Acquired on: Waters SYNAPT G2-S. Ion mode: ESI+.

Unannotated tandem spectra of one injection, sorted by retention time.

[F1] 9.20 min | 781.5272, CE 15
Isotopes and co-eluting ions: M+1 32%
(137.130 8) (239.183 8) (310.809 14) (318.819 9) (371.372 11) (437.233 9) (453.442 9) (461.718 12) (466.867 11) (469.162 11) (541.278 9) (610.518 11) (627.046 9) (627.297 8) (662.842 9) (669.116 9) (692.473 16) (718.361 8) (724.977 11) (751.443 14) (781.517 34) (781.533 100)

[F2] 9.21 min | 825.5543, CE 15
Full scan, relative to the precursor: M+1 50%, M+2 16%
(196.983 79) (207.821 81) (224.977 100) (226.953 91) (231.098 63) (298.997 65) (336.845 84) (372.188 72) (377.880 70) (402.218 88) (420.419 81) (478.365 74) (488.731 70) (502.968 98) (526.726 79) (539.941 60) (541.374 63) (549.979 77) (590.349 70) (676.986 70) (716.663 72) (756.498 70)

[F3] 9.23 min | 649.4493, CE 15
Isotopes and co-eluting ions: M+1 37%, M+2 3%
(109.028 1) (147.050 1) (199.830 1) (296.861 1) (345.826 1) (377.010 1) (399.788 1) (410.893 1) (420.444 1) (465.055 1) (489.305 1) (530.678 1) (544.166 1) (545.181 1) (591.500 1) (593.980 1) (594.571 1) (596.609 1) (628.685 1) (642.369 1) (644.814 1) (649.449 100)

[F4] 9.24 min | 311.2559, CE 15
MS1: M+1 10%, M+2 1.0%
(110.998 6) (119.088 13) (126.093 8) (127.088 9) (134.023 9) (163.149 11) (171.007 9) (172.076 12) (173.134 6) (184.887 12) (184.925 12) (188.094 8) (249.943 6) (271.113 8) (292.317 100) (296.105 14) (304.829 10) (306.855 8) (311.257 39)

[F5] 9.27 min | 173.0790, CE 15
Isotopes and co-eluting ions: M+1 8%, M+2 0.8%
(106.065 47) (107.070 71) (108.068 72) (115.042 100) (120.085 81) (130.063 88) (132.057 59) (134.075 53) (144.084 78) (149.084 66) (158.097 52) (159.101 44)

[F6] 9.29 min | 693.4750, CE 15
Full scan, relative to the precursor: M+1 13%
(158.961 39) (158.967 48) (213.093 71) (222.909 33) (266.869 38) (302.852 50) (304.855 38) (305.089 81) (324.880 62) (391.282 46) (400.840 44) (431.254 75) (464.914 38) (511.368 37) (520.751 35) (522.997 38) (525.950 46) (557.311 44) (573.854 56) (635.059 37) (670.427 79) (693.479 100)

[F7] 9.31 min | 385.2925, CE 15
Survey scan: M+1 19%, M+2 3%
(126.043 1) (134.065 1) (174.786 1) (192.048 2) (206.994 1) (215.207 2) (235.285 1) (241.009 1) (264.273 2) (270.837 1) (281.887 1) (292.275 1) (294.261 2) (308.200 1) (320.081 1) (321.150 1) (330.121 1) (349.837 2) (353.875 1) (355.920 2) (373.887 1) (385.293 100)

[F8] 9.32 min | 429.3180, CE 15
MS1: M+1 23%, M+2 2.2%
(158.964 8) (180.036 3) (189.013 2) (210.173 5) (232.046 3) (261.707 5) (275.344 3) (278.328 5) (282.284 3) (289.121 3) (291.059 3) (304.976 3) (320.769 4) (321.858 3) (339.093 6) (365.685 4) (368.731 7) (387.176 3) (421.245 5) (423.978 4) (425.025 3) (429.318 100)

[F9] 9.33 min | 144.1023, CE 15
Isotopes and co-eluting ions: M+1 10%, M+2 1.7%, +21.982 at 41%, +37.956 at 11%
(103.954 10) (115.056 17) (119.810 11) (144.104 100)

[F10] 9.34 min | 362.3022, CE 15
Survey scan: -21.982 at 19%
(135.116 45) (159.032 86) (183.084 61) (184.887 100) (186.911 57) (191.038 64) (215.102 38) (224.274 59) (268.297 32) (277.117 41) (278.707 43) (278.906 48) (286.833 82) (300.132 39) (322.278 98) (359.740 48)

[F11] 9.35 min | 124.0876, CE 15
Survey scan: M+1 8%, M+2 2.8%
(124.073 100)

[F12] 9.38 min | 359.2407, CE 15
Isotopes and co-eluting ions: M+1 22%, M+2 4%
(120.085 9) (128.062 9) (148.889 4) (151.936 10) (184.886 9) (222.132 5) (224.165 4) (225.908 6) (241.269 7) (274.213 5) (281.311 13) (294.310 5) (304.116 10) (310.955 6) (311.959 11) (313.201 7) (330.111 5) (331.175 6) (351.325 4) (352.105 4) (359.236 68) (359.244 100)

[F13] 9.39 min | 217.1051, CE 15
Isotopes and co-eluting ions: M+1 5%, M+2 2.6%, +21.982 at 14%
(102.925 33) (109.075 30) (115.053 27) (120.988 72) (127.055 50) (136.022 55) (136.077 27) (143.073 52) (148.112 65) (155.058 27) (160.151 32) (170.095 33) (185.099 23) (188.141 47) (201.043 47) (217.106 100)

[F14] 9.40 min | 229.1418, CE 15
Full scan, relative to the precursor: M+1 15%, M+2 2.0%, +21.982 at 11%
(109.077 28) (118.063 22) (118.067 100) (142.061 30) (143.088 38) (144.081 30) (145.074 62) (148.087 34) (154.037 40) (154.062 46) (157.057 64) (166.063 58) (167.072 32) (170.116 32) (171.103 30) (174.126 44) (177.109 42) (198.107 34) (202.108 30) (217.098 30)

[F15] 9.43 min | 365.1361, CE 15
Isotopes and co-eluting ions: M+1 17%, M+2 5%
(168.068 49) (184.889 41) (184.895 6) (186.044 19) (186.128 16) (186.910 22) (199.124 15) (229.084 20) (237.143 14) (259.147 19) (319.189 20) (347.164 32) (365.132 100)

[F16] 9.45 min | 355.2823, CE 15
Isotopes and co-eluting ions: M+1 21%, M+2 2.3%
(111.927 2) (123.941 3) (164.953 2) (168.167 2) (168.194 3) (176.942 2) (190.090 3) (232.116 3) (260.075 2) (272.791 2) (277.785 4) (283.839 2) (285.217 2) (289.231 2) (297.856 2) (315.233 3) (317.823 3) (329.664 3) (335.668 5) (345.093 2) (345.821 3) (355.283 100)

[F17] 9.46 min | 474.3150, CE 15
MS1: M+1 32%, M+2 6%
(114.860 10) (171.158 20) (197.225 8) (201.114 8) (215.111 10) (220.941 8) (229.794 10) (253.142 18) (253.822 17) (255.123 14) (263.270 30) (273.182 42) (331.946 9) (336.782 14) (356.288 12) (365.932 15) (380.837 9) (408.218 11) (415.813 11) (419.856 16) (435.454 20) (474.316 100)

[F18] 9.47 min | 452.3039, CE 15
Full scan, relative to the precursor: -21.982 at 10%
(159.004 8) (184.889 8) (198.994 12) (208.107 27) (217.103 12) (226.126 7) (227.033 7) (282.968 7) (284.009 17) (285.089 12) (301.145 8) (302.144 18) (313.058 10) (319.011 10) (322.871 8) (361.268 12) (393.208 13) (393.245 18) (413.270 18) (414.281 11) (437.214 8) (452.302 100)

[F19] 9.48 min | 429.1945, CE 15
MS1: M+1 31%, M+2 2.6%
(110.106 77) (119.999 24) (140.067 23) (156.013 58) (158.961 100) (168.982 29) (184.889 32) (203.069 48) (226.947 27) (228.035 33) (259.121 32) (315.220 30) (317.131 45) (321.180 38) (327.225 36) (344.811 27) (346.839 29) (370.297 35) (371.160 23) (387.222 39) (414.074 52) (429.200 29)

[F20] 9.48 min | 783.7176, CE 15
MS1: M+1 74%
(106.952 4) (184.891 3) (207.991 3) (260.819 3) (276.933 3) (284.857 2) (381.868 6) (402.841 2) (415.087 3) (425.912 3) (464.866 3) (529.843 2) (564.998 3) (573.241 2) (607.807 3) (686.505 3) (693.245 5) (708.419 2) (708.473 2) (711.617 4) (761.530 3) (783.720 100)

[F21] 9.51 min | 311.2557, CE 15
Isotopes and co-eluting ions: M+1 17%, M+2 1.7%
(104.961 6) (121.883 5) (124.920 7) (147.877 6) (148.873 12) (151.174 5) (167.907 5) (175.919 10) (177.017 7) (179.131 5) (182.979 6) (184.892 6) (189.899 8) (213.017 7) (213.845 7) (218.987 8) (250.947 7) (254.729 7) (278.849 5) (290.223 7) (291.770 7) (311.254 100)

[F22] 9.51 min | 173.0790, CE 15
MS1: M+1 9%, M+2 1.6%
(115.054 52) (118.067 100) (121.915 66) (132.081 72) (144.081 59) (146.087 52) (158.073 66) (158.097 97) (159.104 97) (161.105 52) (162.089 100)

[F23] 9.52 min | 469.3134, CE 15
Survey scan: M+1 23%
(120.087 9) (128.951 11) (128.957 11) (140.960 7) (215.125 5) (222.909 8) (229.980 6) (240.921 7) (273.341 5) (279.153 6) (308.166 8) (319.149 6) (331.154 16) (359.331 7) (369.022 10) (383.125 7) (383.264 5) (429.191 7) (434.194 8) (453.889 6) (455.133 13) (469.313 100)

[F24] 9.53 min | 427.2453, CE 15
(158.961 62) (158.966 51) (160.040 71) (182.895 31) (184.890 79) (204.969 83) (224.238 38) (226.911 29) (244.986 37) (281.946 46) (294.849 100) (296.323 40) (300.197 48) (301.139 48) (308.700 50) (343.193 42) (354.174 62) (380.148 38) (387.227 44) (391.651 58) (409.355 37) (427.240 81)

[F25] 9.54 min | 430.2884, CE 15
(132.060 43) (158.031 59) (158.967 57) (160.903 80) (161.019 54) (163.152 57) (175.109 77) (186.131 89) (198.867 54) (210.090 60) (215.127 43) (221.073 46) (307.273 100) (308.080 49) (311.287 46) (317.131 46) (326.086 49) (341.249 54) (363.152 57) (428.403 49)

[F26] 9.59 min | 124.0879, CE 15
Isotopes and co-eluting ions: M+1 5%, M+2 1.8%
(124.086 100)

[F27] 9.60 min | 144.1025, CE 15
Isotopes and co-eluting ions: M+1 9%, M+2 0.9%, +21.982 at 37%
(103.956 10) (128.067 10) (130.040 10) (144.104 100)

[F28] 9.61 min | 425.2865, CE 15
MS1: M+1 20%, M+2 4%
(126.976 24) (200.040 15) (243.117 39) (288.197 26) (290.167 14) (303.188 16) (322.874 14) (353.266 27) (378.029 18) (425.287 100)

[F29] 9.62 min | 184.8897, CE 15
(115.053 22) (125.118 30) (149.019 25) (156.080 22) (167.064 43) (171.098 100)

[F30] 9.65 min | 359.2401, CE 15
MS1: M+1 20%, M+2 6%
(112.031 4) (133.137 4) (134.099 9) (172.078 4) (200.965 6) (237.823 4) (242.085 5) (274.944 6) (304.208 4) (306.915 4) (313.201 17) (326.844 4) (331.213 5) (341.985 4) (347.376 5) (355.659 3) (359.243 100)

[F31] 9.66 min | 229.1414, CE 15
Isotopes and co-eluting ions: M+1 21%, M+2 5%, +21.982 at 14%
(106.068 100) (130.038 84) (142.079 80) (142.091 94) (148.096 69) (165.064 39) (168.079 31) (170.096 29) (173.808 45) (187.121 36) (189.113 43) (191.125 63) (202.215 45) (229.144 94)

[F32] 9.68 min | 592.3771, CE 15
(184.890 33) (236.969 43) (250.953 74) (252.875 43) (255.097 45) (288.930 48) (302.080 88) (326.841 40) (346.789 76) (371.910 100) (374.011 67) (380.790 40) (391.429 50) (435.420 69) (462.837 69) (510.502 43) (513.415 45) (515.935 45) (526.838 67) (527.887 45) (530.720 33) (581.523 79)

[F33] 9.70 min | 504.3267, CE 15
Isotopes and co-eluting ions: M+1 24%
(206.176 4) (209.192 5) (210.016 4) (239.905 5) (242.852 4) (249.932 3) (253.825 3) (278.207 4) (286.073 5) (286.757 4) (312.171 3) (330.209 5) (357.677 4) (409.893 4) (415.762 4) (435.179 4) (444.682 5) (464.303 5) (468.028 4) (494.160 4) (497.057 5) (504.327 100)

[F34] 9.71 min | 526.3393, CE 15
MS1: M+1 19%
(250.168 22) (257.154 20) (258.821 21) (290.760 40) (300.812 20) (312.373 27) (316.691 20) (339.156 20) (348.742 69) (365.696 31) (387.982 23) (414.471 22) (415.265 32) (426.207 20) (440.342 25) (445.034 20) (449.772 25) (464.783 35) (470.012 29) (500.146 39) (505.677 19) (526.338 100)

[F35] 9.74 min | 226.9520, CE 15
(105.060 31) (106.041 46) (108.081 37) (129.105 34) (134.092 46) (142.086 31) (148.090 97) (149.079 34) (154.076 44) (154.137 93) (162.104 100) (170.075 38) (177.037 25) (179.075 28) (198.098 69) (212.115 39) (214.113 48)

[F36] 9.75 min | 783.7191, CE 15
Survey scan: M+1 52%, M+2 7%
(123.940 1) (243.237 1) (252.029 1) (252.872 2) (254.850 1) (274.074 2) (338.178 1) (343.132 1) (368.877 2) (386.870 2) (395.891 1) (465.272 1) (466.862 1) (475.996 1) (528.826 1) (583.105 1) (637.346 1) (648.766 1) (684.698 3) (703.787 1) (735.984 1) (783.719 100)

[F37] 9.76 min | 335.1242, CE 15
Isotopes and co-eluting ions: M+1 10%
(131.087 23) (135.001 29) (156.007 23) (187.077 38) (201.864 23) (211.936 33) (214.114 18) (222.096 30) (246.880 16) (265.145 100) (335.124 36)

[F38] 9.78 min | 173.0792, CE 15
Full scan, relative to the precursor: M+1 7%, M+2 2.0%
(103.034 100) (103.063 37) (103.974 39) (104.847 45) (105.044 37) (107.972 65) (110.977 51) (111.120 81) (118.065 37) (123.100 45) (130.065 81) (130.118 39) (131.069 45) (135.993 61) (139.134 57) (139.841 61) (142.871 59) (143.164 47) (145.087 53) (147.918 37) (154.020 57) (168.052 45)

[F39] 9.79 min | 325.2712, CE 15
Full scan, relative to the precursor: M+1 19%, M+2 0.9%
(182.892 14) (187.227 12) (230.000 7) (258.073 7) (287.253 8) (288.134 11) (290.935 10) (308.830 10) (310.984 17) (325.271 100)

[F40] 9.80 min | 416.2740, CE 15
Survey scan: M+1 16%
(110.074 31) (128.956 23) (134.061 21) (191.095 35) (245.892 21) (278.275 100) (283.099 44) (289.075 25) (306.758 29) (330.278 21) (337.866 28) (339.697 25) (341.053 43) (341.190 21) (343.987 21) (348.942 49) (354.299 26) (357.429 28) (371.836 24) (393.824 43) (410.682 49)

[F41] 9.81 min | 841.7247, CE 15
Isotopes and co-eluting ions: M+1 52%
(184.077 7) (184.960 6) (230.930 6) (283.688 6) (302.105 5) (406.273 13) (409.807 10) (430.818 7) (433.057 7) (449.083 5) (456.418 5) (470.837 7) (563.494 11) (572.993 5) (628.504 8) (650.044 5) (678.521 8) (727.952 6) (783.572 5) (835.817 6) (841.714 100) (841.732 66)

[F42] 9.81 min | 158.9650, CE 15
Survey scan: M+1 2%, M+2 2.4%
(115.052 75) (117.946 100) (143.078 91) (146.101 94) (157.089 53)

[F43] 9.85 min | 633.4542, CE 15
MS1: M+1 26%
(143.071 11) (158.962 24) (226.950 20) (296.900 9) (355.156 9) (390.859 11) (431.762 16) (441.763 7) (454.546 8) (466.241 14) (475.072 13) (483.820 10) (495.875 11) (500.547 9) (561.969 27) (567.760 9) (568.008 10) (575.284 7) (612.747 10) (621.351 12) (633.445 35) (633.455 100)

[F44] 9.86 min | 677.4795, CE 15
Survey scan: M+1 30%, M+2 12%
(166.898 46) (184.888 83) (225.875 47) (264.037 40) (269.098 57) (279.732 40) (291.053 29) (324.078 33) (338.938 33) (339.247 100) (341.037 38) (346.920 40) (372.943 72) (404.992 45) (430.179 36) (447.650 57) (502.941 34) (520.287 36) (575.056 34) (589.799 55) (618.766 57) (677.486 88)

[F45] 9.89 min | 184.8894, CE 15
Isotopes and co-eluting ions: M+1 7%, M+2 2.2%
(132.068 100) (133.076 91) (143.069 68) (146.073 56) (156.081 56) (159.088 100) (169.089 41)

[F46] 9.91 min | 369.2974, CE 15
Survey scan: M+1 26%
(136.025 8) (158.069 7) (173.075 9) (177.102 10) (178.973 8) (187.050 6) (204.970 8) (235.031 11) (235.189 6) (240.202 7) (265.992 10) (270.777 7) (272.857 11) (278.915 7) (289.887 6) (305.100 13) (312.350 7) (322.256 9) (328.257 7) (333.678 8) (363.307 8) (369.296 100)

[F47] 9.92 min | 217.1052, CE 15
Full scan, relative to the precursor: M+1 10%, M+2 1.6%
(135.091 94) (136.080 61) (150.132 85) (161.083 45) (177.109 79) (199.086 52) (203.143 70) (206.998 100)

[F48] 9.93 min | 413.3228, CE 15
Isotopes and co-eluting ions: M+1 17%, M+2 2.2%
(117.071 7) (144.927 12) (158.035 8) (161.017 7) (211.082 7) (229.041 7) (259.124 7) (297.287 13) (301.141 19) (304.752 8) (344.134 12) (344.224 7) (346.098 11) (362.100 8) (389.680 7) (403.116 17) (403.768 7) (405.985 10) (408.445 7) (413.321 100)

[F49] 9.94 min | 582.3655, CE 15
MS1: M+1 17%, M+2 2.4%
(106.952 70) (107.966 73) (184.888 88) (226.951 55) (248.960 77) (263.165 45) (264.926 43) (299.347 48) (304.847 50) (347.788 65) (347.800 100) (418.192 83) (421.340 77) (423.491 58) (515.241 62) (515.298 43) (516.336 65) (517.320 45) (520.537 48) (523.256 50) (552.636 48) (580.638 95)

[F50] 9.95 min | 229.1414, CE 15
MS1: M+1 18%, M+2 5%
(109.077 15) (145.078 16) (147.083 28) (167.075 22) (172.089 23) (175.112 15) (190.012 26) (229.143 100)

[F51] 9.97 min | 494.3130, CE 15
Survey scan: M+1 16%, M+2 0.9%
(100.924 3) (101.128 3) (136.042 3) (175.966 2) (179.141 4) (198.892 2) (202.241 2) (269.814 3) (286.785 2) (324.116 2) (343.349 2) (371.819 3) (382.228 3) (392.811 4) (404.948 2) (424.882 2) (444.336 2) (470.259 3) (474.334 2) (475.901 4) (480.733 3) (494.313 100)

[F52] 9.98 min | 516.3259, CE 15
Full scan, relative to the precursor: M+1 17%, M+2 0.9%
(106.952 28) (109.911 20) (203.259 25) (217.113 29) (229.739 23) (242.005 17) (252.834 73) (287.025 45) (302.122 28) (305.030 24) (315.957 18) (330.107 30) (340.853 28) (357.301 23) (371.328 31) (379.279 21) (398.674 34) (408.792 20) (449.879 29) (459.313 18) (501.461 20) (516.323 100)

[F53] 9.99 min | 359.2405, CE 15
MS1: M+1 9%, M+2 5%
(134.068 2) (158.964 7) (162.123 3) (168.113 2) (172.086 4) (175.985 4) (180.105 2) (219.101 4) (226.096 2) (234.198 6) (243.102 6) (259.078 4) (299.089 2) (303.796 7) (310.685 2) (314.203 3) (340.986 4) (342.396 3) (359.241 100)

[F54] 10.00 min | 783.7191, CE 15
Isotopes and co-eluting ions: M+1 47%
(251.176 2) (301.207 2) (301.787 1) (311.181 1) (325.329 1) (353.304 2) (458.090 1) (461.494 2) (465.338 1) (473.959 2) (484.284 1) (567.271 2) (569.709 3) (574.985 2) (579.438 1) (608.788 2) (614.697 2) (647.432 2) (723.254 1) (726.324 3) (733.714 1) (783.718 100)

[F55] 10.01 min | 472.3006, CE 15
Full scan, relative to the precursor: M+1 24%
(170.945 33) (184.981 100) (288.122 52) (313.213 48) (337.028 30) (352.261 38) (363.215 27) (395.329 98) (422.350 30) (457.342 32) (472.300 89)

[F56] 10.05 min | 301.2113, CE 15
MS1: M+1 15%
(132.084 100) (146.097 32) (177.141 33) (183.104 29) (202.160 24) (205.078 37) (215.098 23) (232.223 24) (254.142 29) (263.108 27) (271.109 22) (284.210 19) (293.017 19)

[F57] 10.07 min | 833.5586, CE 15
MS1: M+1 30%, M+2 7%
(128.955 79) (156.986 53) (284.145 59) (285.012 65) (289.061 68) (313.164 53) (392.289 56) (489.383 65) (519.047 59) (524.706 47) (550.637 74) (571.483 88) (578.243 71) (609.478 47) (615.343 47) (635.466 50) (715.868 62) (760.215 56) (769.442 76) (833.559 100)

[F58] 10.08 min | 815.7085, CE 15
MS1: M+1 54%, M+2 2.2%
(142.969 2) (158.034 3) (178.916 3) (459.180 2) (496.979 3) (520.241 5) (537.473 3) (539.494 2) (545.453 2) (551.501 4) (552.505 2) (559.464 3) (566.527 5) (573.485 2) (575.490 3) (577.089 3) (630.719 4) (662.705 2) (694.007 2) (710.315 2) (727.994 2) (815.705 100)

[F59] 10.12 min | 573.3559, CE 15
(184.890 86) (200.866 46) (254.857 64) (280.245 45) (301.216 41) (331.912 43) (349.173 100) (353.095 54) (380.350 48) (386.172 39) (388.348 38) (409.394 75) (411.174 36) (412.352 41) (437.179 52) (448.282 46) (482.384 50) (504.251 39) (514.625 39) (526.337 62) (554.759 55) (567.573 36)

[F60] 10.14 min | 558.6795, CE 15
(132.986 27) (150.930 19) (167.191 35) (180.938 24) (195.183 40) (211.976 26) (218.989 24) (226.955 37) (242.853 58) (266.267 24) (269.871 46) (278.022 51) (400.287 30) (402.880 26) (450.305 47) (452.175 22) (487.572 31) (509.343 22) (532.203 19) (532.243 52) (548.205 43) (558.677 100)

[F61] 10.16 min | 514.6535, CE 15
(111.048 5) (140.000 4) (155.940 4) (162.160 4) (190.970 4) (219.794 5) (228.861 5) (237.881 4) (272.768 4) (299.183 4) (301.265 4) (323.016 4) (329.322 4) (348.743 8) (406.881 3) (409.461 4) (412.706 3) (460.040 4) (492.072 5) (502.500 5) (503.179 4) (514.654 100)

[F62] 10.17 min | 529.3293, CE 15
(116.106 10) (122.930 6) (164.110 8) (177.079 13) (184.887 12) (283.309 13) (350.845 7) (351.707 9) (353.230 7) (355.401 11) (363.240 6) (418.359 7) (427.243 7) (441.273 8) (445.278 7) (473.715 11) (487.345 7) (492.263 7) (501.972 9) (516.243 18) (519.234 8) (529.327 100)

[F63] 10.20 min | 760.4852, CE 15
(139.960 39) (226.953 43) (237.966 13) (258.888 18) (282.052 28) (315.227 12) (352.901 20) (396.041 12) (415.284 16) (417.035 16) (430.918 12) (488.813 12) (529.779 16) (618.005 14) (618.585 13) (672.938 16) (694.268 11) (694.441 24) (694.944 100) (697.894 20) (704.423 15) (760.483 51)
